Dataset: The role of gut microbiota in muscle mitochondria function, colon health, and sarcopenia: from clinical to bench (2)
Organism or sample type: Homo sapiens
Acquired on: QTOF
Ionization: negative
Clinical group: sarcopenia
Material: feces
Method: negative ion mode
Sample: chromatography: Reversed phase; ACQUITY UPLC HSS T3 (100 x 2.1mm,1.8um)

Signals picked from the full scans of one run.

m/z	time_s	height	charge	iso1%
216.918	43	6.8e2	-	-
194.936	43	5.3e2	-	-
592.932	43	3.5e2	-	-
267.962	44	1.1e3	-	-
398.976	44	8.8e2	-	-
169.986	44	7.7e2	-	-
381.004	44	6.3e2	-	-
287.110	44	5.4e2	-	-
172.002	44	5.4e2	-	-
285.094	44	4.0e2	-	-
159.114	44	3.2e2	-	-
118.969	44	3.1e2	-	-
176.981	44	1.4e3	-	-
230.050	44	1.2e3	-	-
134.944	44	6.6e2	-	-
319.925	44	3.9e2	-	-
116.973	45	9.4e2	-	-
193.035	45	9.3e2	-	-
245.044	45	7.2e2	-	-
178.978	45	6.4e2	-	-
390.992	45	6.1e2	-	-
192.958	45	5.7e2	-	-
193.996	45	4.5e2	-	-
325.161	45	1.2e3	-	-
172.062	45	1.1e3	-	-
369.009	45	1.1e3	-	-
268.104	45	1.1e3	-	-
110.985	45	1.0e3	-	-
241.960	45	8.1e2	-	-
124.008	45	6.8e2	-	-
154.062	45	6.1e2	-	-
80.966	45	5.7e2	-	-
355.911	45	5.6e2	-	-
74.025	45	4.5e2	-	-
161.973	45	3.6e2	-	-
186.001	46	1.1e3	-	-
181.072	46	1.0e3	-	-
152.986	46	9.9e2	-	-
94.981	46	5.7e2	-	-
210.017	46	5.2e2	-	-
233.984	46	4.9e2	-	-
218.040	46	1.2e3	-	-
216.029	46	8.0e2	-	-
283.977	46	7.8e2	-	-
328.900	46	4.6e2	-	-
477.932	47	1.1e3	-	-
238.993	47	9.5e2	-	-
363.980	47	8.6e2	-	-
575.908	47	8.3e2	-	-
673.885	47	6.1e2	-	-
461.958	47	5.1e2	-	-
256.090	47	3.8e2	-	-
272.065	47	6.1e2	-	-
339.036	47	5.0e2	-	-
257.057	47	4.0e2	-	-
243.039	47	2.7e2	-	-
263.097	48	9.6e2	-	-
198.075	48	8.3e2	-	-
167.083	48	5.6e2	-	-
390.164	48	4.5e2	-	-
274.139	48	1.3e3	-	-
83.014	48	7.8e2	-	-
223.138	48	7.4e2	-	-
280.102	48	4.6e2	-	-
55.019	48	4.3e2	-	-
139.051	49	1.4e3	-	-
294.119	49	1.4e3	-	-
142.051	49	1.3e3	-	-
131.035	49	9.8e2	-	-
264.108	49	9.0e2	-	-
286.093	49	8.6e2	-	-
132.066	49	8.4e2	-	-
95.015	49	6.8e2	-	-
119.056	49	6.8e2	-	-
164.039	49	5.6e2	-	-
338.145	49	5.5e2	-	-
442.154	49	3.2e2	-	-
296.134	49	1.0e3	-	-
266.124	49	9.8e2	-	-
256.119	49	9.6e2	-	-
204.086	49	9.5e2	-	-
159.114	49	9.5e2	-	-
367.135	49	8.5e2	-	-
289.094	49	7.9e2	-	-
84.046	49	7.5e2	-	-
156.066	49	6.5e2	-	-
382.134	49	6.2e2	-	-
183.078	49	6.0e2	-	-
143.036	49	5.9e2	-	-
360.138	49	5.9e2	-	-
185.093	49	4.8e2	-	-
388.110	49	4.6e2	-	-
117.020	50	1.3e3	-	-
393.150	50	8.5e2	-	-
288.115	50	8.1e2	-	-
193.035	50	7.9e2	-	-
73.030	50	7.7e2	-	-
470.151	50	6.9e2	-	-
173.061	50	6.8e2	-	-
253.091	50	6.6e2	-	-
